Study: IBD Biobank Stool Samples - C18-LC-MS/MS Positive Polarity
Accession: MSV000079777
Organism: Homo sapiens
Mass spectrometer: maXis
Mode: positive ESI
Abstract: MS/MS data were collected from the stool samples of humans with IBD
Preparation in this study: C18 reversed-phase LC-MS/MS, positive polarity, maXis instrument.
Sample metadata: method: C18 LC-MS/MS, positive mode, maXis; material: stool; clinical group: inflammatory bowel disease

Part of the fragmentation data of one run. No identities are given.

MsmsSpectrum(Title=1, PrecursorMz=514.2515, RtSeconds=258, peak_mz=[129.0997, 136.0726, 110.0676, 120.0764, 169.0953, 240.1314, 141.0985, 159.0891, 197.0963, 130.0634, 272.1121, 243.1284, 197.1197, 166.0834, 185.0894, 255.1131, 130.0790, 171.1111, 224.0985, 227.0660, 266.0540, 382.2000, 157.0582, 186.1190, 245.1232, 205.1471, 229.1145, 399.2612], ab=[100, 72, 63, 58, 48, 44, 43, 37, 32, 31, 31, 31, 29, 26, 24, 23, 23, 22, 22, 22, 22, 22, 22, 22, 21, 21, 21, 21])

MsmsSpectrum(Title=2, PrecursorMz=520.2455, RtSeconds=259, peak_mz=[157.0536, 110.0664, 120.0752, 175.0630, 129.0964, 209.0939, 203.0567, 115.0445, 181.0995, 143.1116, 223.1453, 343.1444, 186.1190, 251.1389, 221.1183, 131.0755, 230.0665, 237.1124, 260.0755, 322.1727, 192.0678, 351.1971, 171.1055, 379.1919, 229.1072, 366.1601, 480.1991, 437.1948], ab=[100, 96, 92, 50, 48, 43, 40, 31, 25, 23, 22, 21, 21, 20, 19, 19, 18, 17, 16, 14, 14, 13, 13, 12, 12, 10, 10, 10])

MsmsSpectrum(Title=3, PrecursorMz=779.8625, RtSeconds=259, peak_mz=[779.8616, 260.0753, 129.0958, 120.0756, 237.1129, 110.0664, 581.2393, 221.1181, 523.2587, 203.0573, 558.2713, 249.1119, 553.2468, 288.1198, 345.1581, 661.8059, 694.3228, 377.1672, 251.1391, 373.1544, 582.2443, 343.1470, 230.0648, 327.1497, 209.0924, 143.1122, 558.7785, 185.1201], ab=[100, 61, 54, 45, 43, 36, 35, 34, 29, 28, 22, 21, 20, 20, 19, 19, 17, 17, 16, 16, 16, 15, 13, 13, 12, 12, 12, 11])

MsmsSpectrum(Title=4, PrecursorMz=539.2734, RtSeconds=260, peak_mz=[110.0664, 129.0962, 169.1253, 141.0959, 120.0753, 169.0886, 132.0948, 136.0690, 199.0600, 244.0813, 298.1270, 216.0863, 245.1754, 251.1368, 513.2552, 102.0499, 267.0914, 286.1591, 197.1198, 227.0945, 454.2237, 155.0719, 223.1442, 199.1000, 213.0730, 201.1120, 231.1027, 235.1105], ab=[100, 70, 45, 43, 41, 31, 26, 25, 22, 22, 21, 20, 19, 19, 19, 19, 17, 16, 16, 15, 15, 15, 15, 14, 14, 14, 13, 13])

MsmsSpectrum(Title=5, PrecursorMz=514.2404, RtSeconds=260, peak_mz=[110.0669, 129.0960, 120.0748, 136.0695, 159.0836, 240.1209, 209.0912, 197.1193, 342.1106, 238.1070, 227.0996, 192.0656, 235.0943, 286.1314, 116.0649, 327.1542, 229.1083, 166.0750, 226.1495, 178.1277, 322.1770, 151.0779, 156.0680, 344.1357, 185.0822, 185.0441, 195.1051, 242.1762], ab=[100, 93, 91, 59, 52, 52, 47, 39, 34, 31, 31, 30, 30, 30, 28, 28, 27, 25, 25, 24, 24, 24, 24, 23, 23, 23, 23, 23])

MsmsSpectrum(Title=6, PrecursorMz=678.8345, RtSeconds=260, peak_mz=[300.1784, 129.0948, 229.1437, 102.0502, 115.0811, 159.0832, 215.1295, 169.0880, 249.1098, 231.0484, 217.1242, 259.0977, 141.0943, 136.0665, 360.0885, 170.0516, 203.1281, 211.0939, 186.0810, 195.1089, 231.0779, 274.1042, 401.2179, 451.1675, 132.0973, 230.0768, 160.0665, 197.1155], ab=[100, 68, 61, 54, 52, 51, 49, 49, 45, 43, 40, 38, 36, 33, 33, 31, 31, 31, 31, 30, 30, 30, 30, 29, 28, 28, 28, 28])

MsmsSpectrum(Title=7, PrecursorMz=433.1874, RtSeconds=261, peak_mz=[274.1050, 159.0836, 143.0383, 187.0768, 132.0743, 158.0761, 169.0684, 130.0582, 170.0516, 275.1082, 239.0693, 256.0948, 97.0351, 284.0900, 129.0957, 301.1396, 302.0980, 144.0733, 120.0745, 133.0778, 257.0782, 229.0862, 160.0858, 197.0621, 188.0789, 214.0896, 144.0421, 110.0671], ab=[100, 74, 72, 64, 54, 45, 34, 28, 25, 23, 21, 21, 15, 15, 15, 14, 12, 12, 11, 10, 9, 9, 8, 7, 7, 7, 7, 6])

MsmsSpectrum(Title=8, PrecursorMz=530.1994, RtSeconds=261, peak_mz=[159.0831, 129.0947, 287.1231, 110.0668, 175.1091, 160.0861, 185.1553, 304.1482, 187.0780, 417.2255, 130.0594, 136.0695, 488.2590, 213.1482, 132.0753, 141.0956, 157.0887, 120.0757, 201.1141, 185.0817, 119.0420, 284.1038, 181.0528, 395.1149, 400.1965, 209.0892, 155.0744, 173.1221], ab=[100, 29, 21, 18, 18, 14, 14, 14, 13, 12, 12, 11, 9, 9, 9, 9, 8, 8, 7, 7, 7, 6, 6, 6, 6, 5, 5, 5])

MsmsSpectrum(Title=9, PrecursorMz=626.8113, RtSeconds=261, peak_mz=[169.1241, 129.0948, 217.1253, 245.1195, 120.0762, 136.0679, 218.1246, 624.0048, 183.1398, 473.2469, 132.0737, 229.1439, 240.1203, 230.1389, 258.0997, 275.1617, 141.0940, 173.0859, 587.2896, 200.1281, 211.1341, 130.0973, 258.1359, 147.0677, 251.0899, 198.1131, 215.1287, 201.1085], ab=[100, 97, 79, 34, 34, 34, 28, 28, 26, 25, 20, 20, 19, 18, 17, 16, 16, 16, 16, 15, 15, 15, 15, 15, 14, 14, 14, 14])

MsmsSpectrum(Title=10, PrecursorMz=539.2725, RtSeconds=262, peak_mz=[110.0652, 129.0960, 159.0823, 201.1125, 120.0755, 169.1237, 454.2161, 157.0896, 130.0799, 243.1228, 169.0865, 228.1233, 173.1174, 245.1715, 213.0771, 136.0679, 286.1320, 155.0737, 197.1167, 229.1430, 209.0855, 157.0509, 277.1058, 325.1506, 496.2289, 240.1067, 102.0508, 166.0770], ab=[100, 68, 38, 33, 27, 22, 20, 19, 18, 17, 17, 17, 16, 16, 16, 15, 15, 15, 15, 14, 14, 14, 14, 14, 14, 14, 14, 13])

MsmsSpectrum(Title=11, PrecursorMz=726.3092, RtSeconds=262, peak_mz=[129.0967, 726.3080, 240.1236, 294.1673, 226.1083, 544.1820, 244.1180, 213.0771, 344.1119, 415.1456, 130.0986, 423.2047, 355.1451, 277.1408, 657.2626, 209.0823, 258.1334, 545.1853, 241.1257, 227.1104, 373.1542, 585.2256, 201.0783, 295.1696, 405.1950, 102.0503, 227.0565, 332.1132], ab=[100, 27, 26, 22, 22, 17, 17, 12, 11, 9, 9, 6, 6, 6, 6, 5, 5, 5, 5, 4, 4, 4, 4, 4, 4, 4, 4, 3])

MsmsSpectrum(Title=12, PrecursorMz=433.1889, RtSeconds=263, peak_mz=[274.1053, 159.0836, 143.0388, 132.0745, 187.0777, 158.0766, 169.0683, 130.0594, 301.1425, 256.0986, 275.1112, 170.0531, 239.0702, 211.0757, 188.0813, 144.0746, 125.0281, 160.0862, 229.0865, 129.0970, 144.0402, 257.0802, 120.0751, 110.0655, 117.0539, 284.0906, 97.0338, 145.0769], ab=[100, 72, 65, 55, 43, 38, 30, 17, 16, 14, 13, 11, 10, 9, 9, 9, 9, 8, 8, 8, 7, 7, 7, 6, 6, 6, 6, 5])

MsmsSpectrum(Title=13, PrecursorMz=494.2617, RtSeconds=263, peak_mz=[129.0960, 145.0904, 159.0842, 120.0753, 186.1136, 173.0838, 110.0670, 170.0569, 136.0682, 226.1451, 160.0887, 214.1064, 372.1860, 209.0883, 141.0948, 285.1761, 471.2508, 343.1743, 198.0683, 226.1077, 130.0566, 240.1243, 261.1221, 399.2083, 472.2394, 121.0813, 199.0777, 127.0829], ab=[100, 96, 64, 61, 53, 40, 36, 28, 27, 24, 22, 22, 21, 20, 20, 19, 17, 16, 15, 15, 14, 14, 14, 14, 14, 14, 14, 14])

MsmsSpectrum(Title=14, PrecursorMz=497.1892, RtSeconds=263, peak_mz=[129.0957, 120.0754, 159.0847, 186.1142, 145.0908, 185.0827, 173.0843, 141.0955, 132.0763, 110.0653, 184.1005, 130.0600, 240.1236, 241.1233, 312.0895, 147.1054, 252.0850, 423.2128, 176.0695, 272.1629, 170.0494, 146.0926, 303.0891, 199.0968, 285.1760, 143.1143, 130.0806, 136.0686], ab=[100, 97, 68, 63, 52, 49, 48, 45, 37, 35, 33, 33, 31, 27, 27, 26, 26, 25, 25, 25, 25, 24, 23, 22, 21, 20, 20, 20])

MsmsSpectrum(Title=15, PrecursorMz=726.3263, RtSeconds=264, peak_mz=[129.0997, 226.1134, 240.1292, 294.1743, 544.1960, 213.0815, 726.3259, 244.1241, 344.1201, 415.1541, 130.1023, 258.1387, 209.0874, 657.2760, 423.2142, 355.1538, 295.1780, 201.0818, 277.1486, 545.1947, 585.2406, 102.0528, 227.1157, 332.1199, 147.1091, 318.1054, 447.1482, 241.1328], ab=[100, 23, 23, 17, 17, 17, 16, 16, 11, 9, 8, 5, 5, 5, 5, 4, 4, 4, 4, 4, 4, 3, 3, 3, 3, 3, 3, 3])

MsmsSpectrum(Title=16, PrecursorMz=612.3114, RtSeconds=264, peak_mz=[280.1337, 286.1701, 169.0927, 393.2149, 141.1000, 281.1371, 120.0782, 365.2223, 110.0688, 189.1185, 394.2194, 262.1235, 129.0981, 251.1440, 173.0879, 298.1313, 445.1968, 199.1019, 170.0966, 231.1078, 223.1499, 136.0716, 252.1426, 287.1750, 387.2138, 528.2362, 142.0996, 181.0935], ab=[100, 85, 53, 49, 34, 22, 21, 20, 19, 18, 17, 17, 16, 15, 13, 13, 12, 10, 10, 9, 8, 8, 8, 8, 7, 7, 7, 6])

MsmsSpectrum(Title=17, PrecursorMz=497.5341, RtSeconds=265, peak_mz=[129.1000, 120.0792, 186.1177, 201.1178, 145.0931, 312.0941, 166.0824, 132.0767, 136.0735, 240.1258, 213.0858, 159.0864, 187.1392, 132.0950, 252.0920, 111.0696, 315.6828, 315.1638, 130.0446, 110.0704, 229.1108, 214.1137, 313.1838, 169.0938, 476.6809, 146.0576, 110.0930, 379.1559], ab=[100, 56, 48, 40, 40, 34, 34, 33, 31, 28, 27, 26, 26, 25, 25, 24, 24, 24, 24, 23, 23, 23, 23, 23, 23, 23, 22, 21])

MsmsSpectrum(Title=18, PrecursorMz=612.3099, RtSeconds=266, peak_mz=[280.1328, 286.1684, 110.0684, 169.0921, 141.0969, 393.2140, 120.0766, 298.1338, 173.0869, 223.1507, 129.0982, 281.1368, 287.1727, 251.1408, 240.1264, 270.1353, 189.1179, 366.2208, 170.0959, 183.1076, 365.2203, 394.2189, 470.2323, 136.0693, 215.1334, 528.2313, 262.1226, 187.1045], ab=[100, 71, 49, 49, 46, 34, 26, 22, 17, 17, 16, 15, 14, 14, 13, 12, 12, 11, 11, 11, 10, 10, 10, 10, 9, 9, 9, 8])

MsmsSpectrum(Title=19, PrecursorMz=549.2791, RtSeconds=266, peak_mz=[227.1083, 110.0680, 187.1390, 280.1299, 120.0788, 169.0928, 494.2575, 129.0978, 201.1172, 263.1313, 393.2157, 143.1135, 270.1323, 215.1323, 466.2614, 298.1338, 101.0673, 240.1259, 186.1252, 377.2274, 262.1183, 209.0967, 136.0709, 251.1438, 229.1094, 249.1152, 223.1484, 159.0842], ab=[100, 98, 88, 72, 53, 51, 42, 32, 31, 30, 27, 27, 26, 25, 25, 24, 24, 24, 23, 23, 21, 20, 20, 20, 18, 17, 16, 16])

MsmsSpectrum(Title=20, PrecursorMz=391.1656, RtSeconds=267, peak_mz=[159.0871, 130.0616, 245.0850, 170.0538, 132.0761, 144.0770, 188.0671, 160.0900, 131.0635, 217.0917, 129.0995, 117.0503, 119.0452, 120.0769, 215.0765, 152.0769, 243.0675, 115.0509, 153.1025, 189.0688, 110.0693, 373.1559, 182.0562, 146.0550, 118.0594, 184.1069, 226.0670, 171.0578], ab=[100, 42, 38, 27, 27, 23, 14, 13, 10, 10, 10, 9, 9, 9, 8, 8, 7, 7, 7, 7, 6, 6, 6, 6, 6, 6, 6, 6])

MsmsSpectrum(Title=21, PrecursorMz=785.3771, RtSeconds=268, peak_mz=[129.0987, 310.1667, 251.0956, 130.1007, 169.0921, 211.1385, 136.0707, 226.1567, 278.1049, 389.1762, 312.1457, 197.1190, 138.0498, 227.0935, 203.0592, 372.1850, 201.1195, 274.1097, 293.1397, 587.7296, 619.8324, 226.1129, 454.2523, 671.3832, 242.1440, 330.1539, 250.1112, 564.5972], ab=[100, 57, 47, 30, 28, 23, 23, 22, 22, 21, 21, 20, 20, 20, 20, 20, 19, 19, 19, 19, 19, 18, 18, 18, 18, 18, 17, 17])

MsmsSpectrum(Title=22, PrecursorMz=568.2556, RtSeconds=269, peak_mz=[159.0905, 129.1021, 186.1236, 182.0786, 187.0851, 283.1392, 160.0950, 136.0744, 265.1287, 120.0798, 130.0653, 395.1299, 170.0605, 196.1084, 367.1336, 385.1534, 110.0712, 266.1112, 293.1143, 413.1455, 165.0549, 315.1644, 430.2065, 300.1636, 429.2077, 173.1260, 229.1171, 155.0842], ab=[100, 42, 34, 19, 19, 16, 15, 13, 13, 12, 11, 11, 10, 9, 9, 9, 8, 8, 8, 8, 8, 7, 7, 7, 7, 7, 7, 7])

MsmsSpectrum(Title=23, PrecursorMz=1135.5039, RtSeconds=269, peak_mz=[1135.5000, 610.2819, 413.1427, 496.2371, 283.1408, 300.1674, 396.2272, 274.0953, 129.1010, 697.2918, 439.2219, 529.2548, 311.1217, 624.3340, 265.1287, 259.0992, 385.1444, 954.4323, 138.0549, 497.2459, 526.2285, 187.1050, 301.1658, 593.2647, 956.4495, 293.1154, 187.0852, 282.1543], ab=[100, 22, 19, 17, 16, 13, 11, 11, 11, 9, 9, 8, 8, 7, 7, 7, 7, 7, 7, 6, 6, 6, 6, 6, 6, 6, 6, 6])

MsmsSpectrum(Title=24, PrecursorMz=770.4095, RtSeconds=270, peak_mz=[326.1630, 227.0963, 542.3056, 425.2283, 554.2657, 455.1991, 199.1036, 298.1663, 543.3124, 653.3292, 201.1182, 228.1001, 327.1670, 397.2390, 388.0901, 501.1709, 273.0657, 229.1105, 526.2712, 199.1384, 441.1860, 231.0550, 171.1465, 524.2953, 540.2578, 654.3381, 456.2109, 572.2003], ab=[100, 85, 34, 24, 18, 17, 16, 15, 14, 12, 12, 11, 11, 11, 9, 8, 8, 8, 8, 8, 8, 7, 7, 7, 6, 6, 6, 6])

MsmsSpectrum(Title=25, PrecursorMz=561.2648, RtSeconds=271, peak_mz=[120.0777, 129.0986, 217.0739, 201.1184, 110.0673, 159.0844, 175.0813, 313.1417, 383.1281, 136.0728, 147.1075, 226.1120, 127.0816, 245.0720, 124.0825, 102.0513, 286.1549, 199.1053, 170.0583, 480.2495, 169.1288, 173.1246, 240.1295, 229.1116, 130.0565, 538.2145, 180.0679, 185.0852], ab=[100, 76, 56, 52, 52, 50, 48, 46, 43, 41, 38, 38, 35, 35, 35, 33, 33, 32, 32, 31, 30, 30, 30, 29, 29, 29, 29, 29])

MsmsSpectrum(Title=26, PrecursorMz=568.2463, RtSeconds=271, peak_mz=[159.0865, 129.0991, 186.1176, 395.1231, 283.1322, 226.1113, 102.0513, 156.0833, 226.1500, 396.1403, 199.1042, 195.1073, 196.1021, 245.0855, 342.1797, 132.0766, 136.0726, 229.1464, 308.1172, 165.0530, 155.1121, 231.0899, 413.1419, 160.0888, 547.3046, 130.0623, 238.1104, 207.1122], ab=[100, 93, 42, 41, 37, 34, 29, 29, 27, 26, 26, 26, 26, 26, 25, 25, 24, 24, 22, 22, 22, 21, 21, 21, 21, 21, 20, 20])

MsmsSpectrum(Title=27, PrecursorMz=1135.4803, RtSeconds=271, peak_mz=[1135.4812, 439.2079, 413.1370, 283.1364, 282.1475, 226.1152, 542.2647, 610.2678, 497.2337, 316.1569, 494.1970, 450.2332, 297.1544, 300.1582, 660.6426, 698.2742, 170.1111, 501.1763, 187.1077, 955.2972, 244.1169, 301.1889, 1107.6124, 515.2872, 524.2553, 987.9359, 219.1428, 259.0998], ab=[100, 45, 45, 33, 32, 27, 27, 27, 25, 24, 20, 20, 19, 19, 19, 19, 18, 18, 17, 17, 17, 17, 17, 17, 17, 16, 16, 16])

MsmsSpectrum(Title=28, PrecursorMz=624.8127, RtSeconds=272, peak_mz=[622.0156, 623.0178, 539.9930, 477.9763, 558.0013, 415.9592, 413.9688, 475.9806, 393.9601, 129.0991, 217.1315, 455.9741, 540.9969, 289.9395, 351.9531, 172.1102], ab=[100, 23, 17, 5, 5, 4, 4, 4, 3, 3, 3, 3, 2, 2, 2, 2])

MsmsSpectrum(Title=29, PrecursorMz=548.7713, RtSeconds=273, peak_mz=[136.0720, 159.0880, 235.1371, 129.0997, 417.7056, 229.1477, 166.0817, 263.1320, 120.0771, 230.1088, 110.0689, 256.1384, 219.1127, 137.0749, 217.0736, 335.1274, 130.0607, 418.2097, 217.1283, 125.0663, 344.1779, 433.2142, 172.1002, 450.2421, 236.1417, 386.2029, 201.1171, 415.1972], ab=[100, 56, 49, 39, 38, 34, 31, 30, 30, 27, 24, 23, 23, 21, 19, 19, 17, 17, 16, 16, 16, 16, 15, 15, 14, 14, 14, 14])

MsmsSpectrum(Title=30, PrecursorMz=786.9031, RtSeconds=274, peak_mz=[251.1392, 129.1015, 786.9002, 120.0792, 260.0869, 110.0707, 373.1720, 221.1275, 345.1734, 593.3000, 581.2701, 288.1310, 203.0654, 209.1034, 721.3717, 694.3497, 343.1561, 174.0601, 444.2091, 778.4062, 416.2256, 366.1757, 252.1364, 653.3289, 553.2706, 173.1281, 322.1836, 126.0549], ab=[100, 98, 97, 89, 52, 44, 44, 41, 37, 36, 36, 35, 33, 32, 31, 30, 29, 29, 28, 27, 27, 27, 26, 26, 24, 24, 24, 23])

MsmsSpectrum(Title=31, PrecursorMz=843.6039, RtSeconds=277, peak_mz=[843.6038, 159.0867, 120.0772, 136.0714, 130.0608, 141.0977, 170.0553, 191.1116, 832.6025, 132.0779, 239.0791, 160.0887, 346.1114, 688.3477, 197.0953, 839.8580, 115.0819, 308.1257, 131.0656, 258.1169, 158.0909, 832.3452, 169.0965, 839.1050, 185.0957, 832.0889, 140.0763, 832.8441], ab=[100, 52, 33, 27, 15, 9, 7, 7, 6, 6, 6, 5, 5, 5, 5, 5, 5, 5, 5, 5, 4, 4, 4, 4, 4, 4, 4, 4])

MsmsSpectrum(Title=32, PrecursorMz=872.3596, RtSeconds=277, peak_mz=[872.3586, 159.0876, 136.0709, 120.0774, 130.0588, 843.5945, 844.3673, 843.1129, 129.0985, 844.6105, 844.0911, 862.3889, 860.9700, 868.3477, 847.1194, 870.5909, 160.0887, 846.0171, 141.0995, 829.0934, 867.6630, 116.0674, 232.0933, 684.3755, 185.1189, 204.0814, 292.1138, 800.6390], ab=[100, 44, 43, 39, 24, 14, 13, 13, 10, 10, 9, 9, 9, 9, 9, 9, 8, 8, 8, 8, 8, 8, 8, 8, 8, 8, 7, 7])

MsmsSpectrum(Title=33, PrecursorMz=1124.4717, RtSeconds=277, peak_mz=[1124.4698, 1118.8035, 1103.1527, 1118.4408, 1118.2831, 1110.1219, 1109.4659, 1103.4728, 1118.1270, 435.1770, 1109.9103, 1117.8003, 310.1551, 1119.1248, 1110.7883, 1114.4468, 425.8261, 1096.5344, 1113.4731, 1119.4849, 366.1214, 1071.6261, 1102.1825, 1119.8081, 1079.6750, 1113.1840, 757.7835, 1104.1145], ab=[100, 36, 27, 27, 25, 23, 23, 22, 20, 19, 18, 18, 17, 16, 16, 16, 15, 15, 15, 15, 15, 15, 15, 15, 14, 14, 14, 14])

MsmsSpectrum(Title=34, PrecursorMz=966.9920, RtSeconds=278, peak_mz=[413.1549, 431.1632, 215.1329, 342.1218, 282.1710, 751.4130, 712.3289, 695.3539, 343.1227, 641.2958, 414.1615, 360.1292, 298.1297, 204.0802, 909.4763, 259.0848, 203.0908, 186.0733, 529.2150, 696.3453, 241.0724, 324.1120, 183.1427, 910.4993, 528.2054, 610.8348, 200.1317, 144.0663], ab=[100, 73, 69, 68, 42, 40, 40, 32, 31, 29, 28, 26, 26, 26, 24, 24, 23, 21, 21, 21, 20, 20, 20, 20, 20, 20, 19, 19])

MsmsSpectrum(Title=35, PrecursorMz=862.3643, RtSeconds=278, peak_mz=[159.0869, 136.0718, 130.0610, 120.0758, 860.8637, 279.1258, 836.1251, 376.1074, 803.6058, 132.0753, 155.0775, 857.6161, 843.8597, 187.0725, 115.0819, 216.1335, 263.1343, 529.2219, 631.5792, 95.0592, 226.1133, 358.0934, 851.8580, 855.3589, 282.1426, 141.0977, 854.6192, 853.8535], ab=[100, 72, 45, 42, 42, 22, 22, 21, 21, 21, 20, 20, 20, 19, 19, 19, 18, 18, 18, 18, 18, 18, 18, 17, 17, 17, 17, 17])

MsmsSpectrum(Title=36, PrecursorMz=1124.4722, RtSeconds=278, peak_mz=[1124.4768, 1119.1014, 274.0917, 1119.7771, 1118.4542, 258.1139, 872.5977, 1118.1412, 1113.4763, 1113.1262, 715.2979, 366.1240, 705.8559, 780.5082, 1104.8083, 186.0671, 746.1379, 1099.1554, 1104.5129, 158.1262, 1103.5288, 1120.1221, 739.4691, 1039.2166, 1110.1205, 276.1483, 618.9744, 1112.7804], ab=[100, 11, 10, 9, 9, 9, 9, 8, 8, 8, 8, 7, 7, 7, 7, 7, 7, 7, 7, 7, 7, 7, 7, 7, 7, 6, 6, 6])

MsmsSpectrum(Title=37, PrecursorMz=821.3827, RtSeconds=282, peak_mz=[651.2785, 284.1243, 205.0990, 447.1853, 368.1592, 652.2760, 159.0914, 285.1244, 426.2266, 419.1920, 172.1134, 454.2292, 181.0897, 218.1133, 185.1242, 358.2046, 147.0777, 185.1621, 116.0687, 272.1245, 155.0832, 265.1186, 351.1333, 215.1387, 341.1422, 247.1017, 327.1998, 527.2829], ab=[100, 79, 38, 37, 37, 33, 31, 28, 25, 23, 22, 22, 20, 19, 19, 18, 18, 18, 17, 17, 17, 17, 17, 16, 16, 15, 15, 15])

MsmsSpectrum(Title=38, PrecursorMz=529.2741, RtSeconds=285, peak_mz=[120.0807, 156.0767, 129.1008, 253.1306, 233.1614, 207.1122, 201.1227, 230.1510, 103.0522, 235.1168, 171.1101, 110.0719, 166.0863, 136.0746, 121.0839, 331.1968, 143.1202, 217.1334, 270.1183, 229.1181, 240.1313, 342.1848, 269.1572, 159.0924, 433.2492, 155.0773, 162.0910, 261.1542], ab=[100, 37, 36, 34, 32, 22, 21, 17, 16, 15, 14, 13, 13, 12, 11, 11, 10, 10, 10, 9, 9, 9, 9, 9, 9, 8, 8, 8])

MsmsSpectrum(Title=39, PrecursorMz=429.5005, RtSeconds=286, peak_mz=[129.1013, 156.0759, 136.0748, 110.0699, 319.1369, 155.0830, 186.0864, 166.0584, 181.1076, 141.0675, 172.1077, 209.1000, 266.1617, 185.0935, 169.0590, 207.1133, 411.2109, 240.1315, 183.0777, 157.0929, 182.0927, 253.1296, 416.1920, 292.1267, 158.0951, 409.2468, 389.1809, 267.1538], ab=[100, 97, 95, 75, 57, 57, 54, 52, 49, 46, 43, 38, 38, 36, 35, 34, 32, 29, 27, 26, 26, 26, 26, 25, 25, 25, 24, 24])

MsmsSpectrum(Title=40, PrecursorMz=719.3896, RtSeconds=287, peak_mz=[286.1758, 169.0967, 607.3561, 215.1389, 141.1015, 287.1801, 494.2690, 120.0807, 287.0981, 187.1436, 466.2766, 230.0764, 263.1398, 393.2220, 189.1244, 280.1412, 387.2198, 110.0710, 129.1020, 298.1408, 199.1063, 608.3564, 288.1020, 495.2766, 467.2846, 576.8005, 372.1874, 205.0974], ab=[100, 47, 43, 23, 22, 20, 20, 20, 17, 16, 16, 16, 13, 12, 12, 12, 11, 10, 10, 9, 9, 9, 8, 8, 8, 7, 7, 6])

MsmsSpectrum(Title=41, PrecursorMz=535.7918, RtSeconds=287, peak_mz=[136.0754, 129.1023, 110.0704, 120.0799, 156.0751, 209.1024, 228.1340, 266.1584, 319.1390, 388.1971, 183.0792, 186.0869, 385.2103, 207.1119, 159.0892, 154.0960, 155.0837, 292.1266, 181.0980, 413.2223, 171.1126, 167.0833, 240.1372, 205.0966, 386.2144, 201.1227, 235.1109, 328.2291], ab=[100, 79, 63, 49, 46, 37, 25, 25, 25, 24, 23, 23, 23, 22, 22, 21, 20, 20, 20, 20, 19, 19, 18, 18, 18, 18, 18, 18])

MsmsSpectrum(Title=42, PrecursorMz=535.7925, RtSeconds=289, peak_mz=[136.0745, 129.1019, 156.0774, 110.0707, 240.1337, 155.0792, 120.0795, 266.1633, 319.1401, 292.1282, 130.0629, 183.0728, 186.0876, 157.0947, 209.1011, 226.1216, 171.1115, 253.1301, 429.2242, 239.1523, 447.2281, 271.1447, 275.1064, 155.1143, 417.1837, 302.1506, 171.1485, 181.1020], ab=[100, 99, 88, 66, 51, 46, 40, 38, 37, 34, 31, 31, 29, 27, 27, 26, 25, 25, 23, 23, 22, 22, 21, 20, 20, 19, 19, 19])

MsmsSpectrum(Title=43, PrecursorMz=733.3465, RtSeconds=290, peak_mz=[129.1015, 308.1963, 240.1344, 226.1182, 213.0860, 180.1029, 733.3456, 355.1561, 244.1277, 227.1184, 544.2070, 415.1637, 130.1073, 201.0884, 227.0662, 344.1303, 229.1536, 373.1689, 657.2945, 658.2847, 332.1235, 215.1382, 291.1691, 227.0950, 419.2256, 101.1081, 209.0916, 585.2414], ab=[100, 32, 31, 25, 17, 17, 16, 13, 13, 12, 11, 11, 10, 10, 9, 8, 8, 8, 8, 8, 8, 8, 7, 7, 7, 6, 6, 6])

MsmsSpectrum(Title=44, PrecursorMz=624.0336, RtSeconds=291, peak_mz=[622.0291, 540.0051, 477.9867, 558.0135, 393.9687, 475.9911, 413.9755, 455.9863, 415.9712, 624.0335], ab=[100, 14, 5, 4, 4, 3, 2, 2, 2, 2])

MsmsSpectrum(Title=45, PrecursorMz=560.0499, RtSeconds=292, peak_mz=[187.1429, 110.0711, 129.0999, 120.0815, 280.1376, 201.1233, 209.1029, 393.2220, 207.1118, 132.0999, 240.1317, 296.1299, 466.2775, 169.0984, 410.2130, 175.0837, 249.1230, 223.1530, 181.0593, 286.1292, 494.7607, 159.0916, 281.1469, 136.0732, 142.1110, 298.1364, 199.1093, 187.1092], ab=[100, 88, 87, 85, 64, 51, 51, 41, 37, 37, 33, 32, 29, 29, 28, 27, 27, 27, 27, 27, 27, 25, 25, 24, 24, 24, 24, 24])

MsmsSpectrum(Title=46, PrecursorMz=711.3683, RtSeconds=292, peak_mz=[217.1176, 330.1812, 120.0803, 261.1592, 201.1207, 129.1037, 233.1627, 159.0901, 348.1905, 186.1217, 207.1151, 136.0745, 199.1054, 477.2424, 449.2479, 110.0750, 258.1092, 130.0858, 231.1275, 234.1653, 349.1939, 350.1904, 262.1601, 711.3688, 218.1191, 408.2257, 169.0935, 277.1512], ab=[100, 51, 43, 37, 22, 20, 18, 17, 15, 15, 14, 13, 13, 12, 12, 12, 11, 10, 9, 9, 9, 9, 9, 9, 8, 8, 8, 8])

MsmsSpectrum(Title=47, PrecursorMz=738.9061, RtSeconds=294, peak_mz=[129.1015, 237.1340, 166.0614, 120.0822, 251.1494, 110.0704, 159.0879, 220.1060, 229.1537, 227.1020, 209.1391, 235.1053, 130.0615, 464.2634, 566.2263, 126.0928, 223.1520, 463.2530, 215.1410, 266.1861, 186.0937, 238.1304, 475.7408, 155.0821, 136.0736, 199.1026, 197.1020, 316.0919], ab=[100, 97, 83, 66, 62, 53, 50, 50, 50, 44, 43, 42, 37, 37, 36, 36, 34, 34, 31, 30, 29, 29, 29, 28, 28, 28, 27, 27])

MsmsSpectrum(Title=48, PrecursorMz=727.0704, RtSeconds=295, peak_mz=[237.1343, 166.0606, 129.1015, 220.1071, 350.2176, 186.1221, 159.0914, 209.1388, 451.2654, 516.3136, 110.0717, 372.2029, 227.0997, 232.1281, 238.1369, 702.3936, 251.1497, 240.1338, 215.1034, 130.0641, 199.1082, 356.1444, 351.2198, 214.1186, 173.0913, 459.2917, 198.0747, 164.1166], ab=[100, 40, 38, 33, 32, 29, 28, 24, 20, 18, 16, 14, 13, 13, 13, 12, 11, 10, 10, 10, 9, 9, 8, 8, 8, 7, 7, 7])

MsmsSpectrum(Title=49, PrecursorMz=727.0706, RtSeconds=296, peak_mz=[237.1337, 129.1020, 220.1077, 166.0610, 350.2179, 159.0903, 186.1226, 451.2631, 209.1390, 702.3914, 516.3140, 251.1496, 173.0909, 372.1989, 110.0711, 227.1026, 238.1368, 199.1074, 240.1338, 433.2525, 232.1266, 356.1436, 471.2719, 452.2688, 215.1027, 459.2902, 223.1535, 472.2615], ab=[100, 43, 36, 35, 33, 29, 24, 22, 21, 18, 17, 14, 13, 13, 13, 12, 11, 11, 10, 10, 10, 9, 8, 8, 8, 8, 7, 7])

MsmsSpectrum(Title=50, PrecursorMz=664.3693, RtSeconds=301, peak_mz=[245.0783, 217.0832, 557.3784, 129.1044, 110.0720, 244.0943, 246.0811, 159.0915, 102.0561, 185.0553, 120.0819, 327.2126, 315.1632, 315.1329, 549.2863, 343.1582, 199.0766, 382.2348, 558.3812, 200.0550, 344.1481, 382.2076, 126.0583, 130.1029, 298.1380, 542.3374, 622.0365, 195.1055], ab=[100, 77, 25, 24, 24, 21, 21, 19, 16, 12, 12, 12, 11, 11, 11, 11, 10, 10, 10, 9, 9, 9, 9, 9, 9, 9, 9, 8])

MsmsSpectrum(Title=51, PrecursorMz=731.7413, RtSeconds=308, peak_mz=[237.1329, 129.1021, 166.0599, 350.2166, 173.0898, 451.2638, 159.0914, 209.1376, 220.1071, 186.1229, 355.1765, 229.1161, 716.4050, 238.1355, 227.0999, 215.1377, 682.3580, 199.1067, 171.1112, 157.1341, 452.2654, 240.1315, 267.1809, 543.3135, 530.3245, 136.0786, 382.2039, 256.1260], ab=[100, 55, 37, 33, 28, 28, 24, 24, 24, 19, 17, 17, 16, 15, 15, 15, 15, 14, 14, 14, 13, 13, 13, 13, 13, 12, 12, 12])
